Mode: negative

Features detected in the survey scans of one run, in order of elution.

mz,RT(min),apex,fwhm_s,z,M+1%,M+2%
140.869,12.52,1.5e1,9,-,-,-
195.811,12.53,5.7e1,21,-,-,-
138.873,12.53,2.4e1,3,-,-,-
312.177,12.53,1.1e1,5,-,-,-
160.843,12.56,5.4e1,21,-,-,-
136.875,12.56,4.7e1,4,-,-,-
125.876,12.56,2.9e1,11,-,-,-
117.927,12.56,2.4e1,15,-,-,-
486.275,12.57,1.6e1,3,-,-,-
102.949,12.57,1.3e1,8,-,-,-
353.208,12.57,1.1e1,5,-,-,-
127.870,12.59,1.7e1,16,-,-,-
162.838,12.60,5.1e1,9,-,-,-
159.869,12.60,1.3e1,5,-,-,-
168.837,12.61,8.0e1,18,-,-,-
134.877,12.61,2.7e1,5,-,-,-
901.668,12.61,1.8e1,5,-,-,-
114.936,12.61,1.5e1,7,-,-,-
316.730,12.62,1.5e1,7,-,-,-
164.837,12.63,1.7e1,5,-,-,-
176.828,12.63,1.5e1,16,-,-,-
136.874,12.64,4.3e1,3,-,-,-
511.960,12.64,1.4e1,7,-,-,-
311.167,12.65,6.1e1,14,-,-,-
102.952,12.65,1.1e1,5,-,-,-
485.281,12.66,6.3e1,14,-,-,-
486.283,12.69,2.7e1,8,-,-,-
199.805,12.71,4.2e1,15,-,-,-
134.882,12.72,5.4e1,7,-,-,-
164.833,12.73,1.4e1,5,-,-,-
125.873,12.73,2.2e1,9,-,-,-
451.326,12.74,1.1e1,6,-,-,-
182.855,12.74,1.0e1,5,-,-,-
312.175,12.75,1.3e1,2,-,-,-
265.149,12.79,1.6e1,3,-,-,-
136.875,12.79,4.7e1,10,-,-,-
309.173,12.79,1.9e1,4,-,-,-
102.946,12.79,1.5e1,10,-,-,-
197.808,12.82,7.5e1,30,-,-,-
127.873,12.83,1.6e1,7,-,-,-
206.824,12.84,1.1e1,8,-,-,-
901.669,12.84,1.8e1,6,-,-,-
117.924,12.84,1.8e1,3,-,-,-
199.808,12.85,3.6e1,5,-,-,-
134.874,12.85,3.1e1,7,-,-,-
140.866,12.85,1.5e1,5,-,-,-
250.147,12.86,1.2e1,7,-,-,-
299.260,12.87,2.3e1,8,-,-,-
118.932,12.87,1.2e1,2,-,-,-
162.841,12.88,5.2e1,23,-,-,-
160.843,12.89,4.8e1,24,-,-,-
112.986,12.89,1.2e1,6,-,-,-
901.655,12.90,1.3e1,4,-,-,-
134.884,12.91,5.2e1,3,-,-,-
125.873,12.93,2.1e1,13,-,-,-
279.169,12.93,1.7e1,7,-,-,-
115.920,12.95,5.9e1,45,-,-,-
180.864,12.95,2.3e1,5,-,-,-
174.830,12.96,6.0e1,57,-,-,-
405.262,12.96,3.3e1,6,-,-,-
164.841,12.98,1.6e1,8,-,-,-
199.804,12.99,2.9e1,8,-,-,-
162.838,13.00,3.7e1,4,-,-,-
137.008,13.00,2.7e1,22,-,-,-
311.171,13.01,4.4e1,12,-,-,-
140.872,13.01,1.8e1,5,-,-,-
208.824,13.02,1.0e1,4,-,-,-
293.176,13.03,1.4e1,7,-,-,-
117.926,13.05,2.0e1,9,-,-,-
118.906,13.05,1.3e1,2,-,-,-
316.734,13.06,1.5e1,8,-,-,-
264.167,13.06,1.4e1,4,-,-,-
127.871,13.06,1.3e1,8,-,-,-
127.878,13.08,1.5e1,7,-,-,-
270.863,13.08,1.0e1,2,-,-,-
140.866,13.10,1.2e1,4,-,-,-
326.748,13.10,1.2e1,3,-,-,-
114.935,13.11,1.2e1,7,-,-,-
163.863,13.11,1.1e1,5,-,-,-
324.766,13.11,1.1e1,4,-,-,-
199.804,13.12,2.4e1,3,-,-,-
206.829,13.12,1.1e1,9,-,-,-
138.871,13.14,3.7e1,27,-,-,-
182.859,13.14,1.0e1,4,-,-,-
100.931,13.15,3.2e1,13,-,-,-
279.162,13.15,1.4e1,13,-,-,-
180.860,13.16,2.0e1,7,-,-,-
127.875,13.16,1.4e1,4,-,-,-
496.924,13.16,1.2e1,5,-,-,-
208.822,13.17,1.3e1,4,-,-,-
901.674,13.17,2.0e1,8,-,-,-
137.009,13.18,2.8e1,12,-,-,-
309.173,13.18,2.3e1,3,-,-,-
102.944,13.20,1.4e1,7,-,-,-
902.662,13.22,1.6e1,4,-,-,-
182.866,13.23,1.6e1,7,-,-,-
117.927,13.24,2.2e1,9,-,-,-
551.384,13.25,2.7e1,7,-,-,-
353.208,13.25,1.3e1,5,-,-,-
903.677,13.26,1.5e1,4,-,-,-
